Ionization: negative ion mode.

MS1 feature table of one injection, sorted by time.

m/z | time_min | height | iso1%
883.647 | 16.92 | 3.0e1 | -
1125.829 | 16.92 | 3.0e1 | -
872.679 | 16.92 | 2.9e1 | -
695.529 | 16.92 | 2.7e1 | -
1174.851 | 16.92 | 2.6e1 | -
1142.844 | 16.93 | 4.1e1 | -
1127.832 | 16.93 | 2.8e1 | -
505.345 | 16.93 | 2.3e1 | -
102.936 | 16.93 | 1.9e1 | -
1011.765 | 16.94 | 4.0e1 | -
977.723 | 16.94 | 3.6e1 | -
1029.803 | 16.94 | 1.9e1 | -
1038.742 | 16.94 | 1.9e1 | -
1028.804 | 16.94 | 1.8e1 | -
1162.867 | 16.95 | 4.7e1 | -
831.626 | 16.95 | 4.4e1 | -
928.701 | 16.95 | 2.5e1 | -
1130.818 | 16.95 | 2.4e1 | -
978.756 | 16.95 | 2.0e1 | -
293.181 | 16.95 | 4.2e1 | -
199.851 | 16.95 | 3.8e1 | -
1094.836 | 16.95 | 3.4e1 | -
1241.903 | 16.95 | 3.3e1 | -
1159.842 | 16.95 | 3.0e1 | -
1165.856 | 16.95 | 2.9e1 | -
1176.893 | 16.95 | 2.7e1 | -
1158.797 | 16.95 | 2.7e1 | -
920.694 | 16.95 | 2.6e1 | -
966.801 | 16.96 | 6.1e1 | -
1144.859 | 16.96 | 4.0e1 | -
1195.882 | 16.96 | 2.8e1 | -
1087.782 | 16.96 | 2.1e1 | -
910.735 | 16.97 | 5.3e1 | -
577.452 | 16.97 | 4.6e1 | -
693.400 | 16.99 | 5.5e1 | -
820.493 | 16.99 | 4.1e1 | -
1177.858 | 16.99 | 4.0e1 | -
1045.751 | 16.99 | 2.4e1 | -
1541.031 | 17.00 | 5.4e1 | -
1050.780 | 17.00 | 4.8e1 | -
